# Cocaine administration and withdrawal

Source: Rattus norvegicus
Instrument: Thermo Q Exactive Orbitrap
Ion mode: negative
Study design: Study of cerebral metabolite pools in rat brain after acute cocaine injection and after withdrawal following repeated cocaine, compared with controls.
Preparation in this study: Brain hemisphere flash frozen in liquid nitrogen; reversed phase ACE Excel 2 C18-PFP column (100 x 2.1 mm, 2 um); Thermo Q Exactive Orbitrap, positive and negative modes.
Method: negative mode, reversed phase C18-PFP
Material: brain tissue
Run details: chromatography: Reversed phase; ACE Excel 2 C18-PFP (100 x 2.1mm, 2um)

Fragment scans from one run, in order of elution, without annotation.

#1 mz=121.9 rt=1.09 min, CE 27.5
[77.9,10]
[122.0,100]

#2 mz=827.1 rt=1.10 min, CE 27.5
[341.0,21]
[383.2,4]
[424.9,4]
[442.8,6]
[485.3,3]
[503.0,63]
[545.3,14]
[587.1,13]
[604.8,18]
[665.0,100]
[707.3,18]
[748.6,3]
[749.2,27]
[766.9,22]

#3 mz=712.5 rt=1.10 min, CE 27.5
[286.9,14]
[291.4,82]
[348.0,60]
[412.1,100]
[454.3,23]
[456.2,27]
[458.2,67]
[613.7,15]
[624.1,35]
[629.0,21]
[666.6,66]
[694.7,51]

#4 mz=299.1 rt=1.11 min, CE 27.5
[167.0,100]
[168.0,3]

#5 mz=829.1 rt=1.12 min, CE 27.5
[340.9,12]
[442.7,10]
[503.1,65]
[504.0,33]
[587.0,9]
[588.0,8]
[605.0,7]
[665.1,95]
[666.1,100]
[708.3,9]
[749.3,25]
[750.1,28]
[767.0,16]
[768.0,21]

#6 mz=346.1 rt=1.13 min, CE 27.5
[211.1,100]

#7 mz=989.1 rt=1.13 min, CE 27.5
[323.1,28]
[502.9,13]
[545.3,5]
[587.2,9]
[604.9,8]
[665.1,42]
[707.2,20]
[749.0,20]
[767.0,11]
[826.5,10]
[827.2,100]
[869.2,5]
[911.2,15]
[928.9,6]

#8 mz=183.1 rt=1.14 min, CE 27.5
[139.0,2]
[164.9,100]

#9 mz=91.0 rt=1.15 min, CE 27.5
[59.0,8]
[70.9,10]
[88.9,4]
[91.0,100]

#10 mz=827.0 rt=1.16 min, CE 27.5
[341.0,18]
[383.1,24]
[442.9,13]
[485.1,79]
[503.0,82]
[545.3,41]
[587.0,31]
[605.0,28]
[647.2,19]
[665.1,100]
[707.3,22]
[749.2,100]
[767.1,24]
[809.0,57]

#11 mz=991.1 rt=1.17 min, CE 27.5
[485.2,60]
[486.2,45]
[605.1,11]
[606.1,16]
[665.0,32]
[666.0,55]
[750.1,23]
[768.1,10]
[827.3,38]
[828.2,100]
[870.2,16]
[911.5,14]
[912.2,32]
[930.1,15]

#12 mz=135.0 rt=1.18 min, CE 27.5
[91.1,2]
[92.0,4]
[135.0,100]
